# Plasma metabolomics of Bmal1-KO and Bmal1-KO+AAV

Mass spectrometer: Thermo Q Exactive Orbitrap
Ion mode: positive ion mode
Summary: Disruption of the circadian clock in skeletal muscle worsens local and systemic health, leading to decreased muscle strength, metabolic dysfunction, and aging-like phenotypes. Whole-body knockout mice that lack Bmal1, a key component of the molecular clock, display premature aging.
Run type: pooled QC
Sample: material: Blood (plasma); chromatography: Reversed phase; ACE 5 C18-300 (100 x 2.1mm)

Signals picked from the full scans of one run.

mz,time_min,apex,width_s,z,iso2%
383.366,16.63,3.2e5,40,-,-
852.547,16.63,3.6e4,29,-,-
384.369,16.65,1.1e5,35,-,-
89.008,16.67,5.2e4,18,-,-
121.023,16.67,5.0e4,33,-,-
413.264,16.67,4.1e4,8,-,-
792.585,16.68,3.8e4,5,-,-
90.507,16.68,1.8e5,2,-,-
156.990,16.68,3.7e4,46,-,-
91.505,16.70,8.6e4,3,-,-
393.291,16.70,2.9e4,9,-,-
367.332,16.70,1.4e5,36,1,-
407.344,16.70,2.9e4,22,-,-
421.763,16.71,4.6e4,24,-,-
90.507,16.71,2.0e5,2,-,-
80.050,16.71,5.9e4,131,-,-
332.330,16.71,4.8e4,15,-,-
811.658,16.71,3.8e4,2,-,-
86.097,16.71,3.4e4,2,-,-
744.547,16.71,3.2e4,10,-,-
89.507,16.73,1.9e5,12,-,-
113.017,16.73,1.7e5,143,-,-
792.592,16.73,3.6e4,26,-,-
716.520,16.73,2.9e4,12,-,-
84.064,16.75,3.1e5,15,-,-
773.584,16.75,7.5e4,81,-,-
754.535,16.75,4.6e4,18,-,-
213.112,16.75,3.1e4,7,-,-
371.100,16.75,4.8e4,3,1,-
445.119,16.75,3.7e4,3,-,-
91.505,16.76,7.9e4,4,-,-
223.063,16.76,3.7e4,3,-,-
784.076,16.76,3.2e4,8,-,-
95.044,16.76,3.1e4,6,-,-
102.034,16.76,2.6e5,30,-,-
83.041,16.77,3.9e4,3,-,-
792.585,16.77,3.2e4,3,-,-
774.594,16.78,4.7e4,32,-,-
90.507,16.78,2.2e5,3,-,-
100.076,16.79,7.9e4,482,-,-
857.582,16.79,3.6e4,12,-,-
90.507,16.80,2.0e5,3,-,-
772.582,16.80,1.6e5,91,-,-
742.535,16.80,3.2e4,11,1,-
84.064,16.80,3.3e5,3,-,-
123.092,16.81,1.4e5,81,-,-
248.170,16.81,5.9e4,22,-,-
796.584,16.81,3.7e4,13,-,-
209.153,16.81,1.9e5,3,1,-
209.176,16.81,4.6e4,2,-,-
71.072,16.81,2.9e4,15,-,-
208.169,16.82,1.9e5,3,-,-
163.148,16.82,3.1e4,4,-,-
110.060,16.82,2.9e4,18,-,-
832.580,16.82,3.4e5,91,1,-
244.190,16.82,2.7e5,3,1,-
408.307,16.82,1.7e5,3,1,-
198.185,16.82,1.4e5,3,1,-
191.142,16.82,7.1e4,3,-,-
193.158,16.82,6.2e4,4,-,-
173.132,16.82,5.4e4,3,-,-
797.524,16.82,4.2e4,16,-,-
431.384,16.82,4.2e4,3,-,-
214.179,16.82,3.6e4,3,-,-
211.169,16.83,9.7e4,6,-,-
132.035,16.83,7.1e4,13,-,-
108.081,16.83,5.5e4,31,-,-
127.086,16.83,5.5e4,21,-,-
142.122,16.83,3.9e4,22,-,-
175.148,16.83,3.8e4,3,-,-
143.081,16.83,3.6e4,40,-,-
118.122,16.83,3.5e4,2,-,-
83.040,16.83,3.0e4,4,-,-
170.153,16.83,2.9e4,2,-,-
229.180,16.83,2.9e4,6,-,-
140.995,16.83,4.3e4,36,-,-
792.595,16.83,3.7e4,4,-,-
321.314,16.83,3.1e4,3,-,-
782.057,16.83,2.9e4,6,-,-
813.614,16.84,2.9e5,100,-,-
848.538,16.84,8.1e4,24,-,-
794.057,16.84,3.0e4,3,-,-
496.420,16.84,2.9e4,11,-,-
767.574,16.84,2.9e4,6,-,-
91.505,16.84,8.5e4,4,-,-
675.675,16.84,4.2e4,3,1,-
794.557,16.85,9.0e4,26,-,-
102.066,16.85,3.4e4,9,-,-
849.543,16.86,3.7e4,19,-,-
802.532,16.86,3.6e4,13,-,-
105.042,16.87,2.6e5,12,-,-
140.068,16.87,2.7e5,25,-,-
132.531,16.87,2.5e5,19,-,-
112.520,16.87,1.1e5,71,-,-
115.095,16.87,4.3e4,30,-,-
151.035,16.88,3.5e4,19,-,-
129.102,16.88,2.9e4,19,-,-
796.583,16.88,3.8e4,9,2,-
230.139,16.89,2.0e5,40,-,-
167.012,16.89,5.3e4,22,-,-
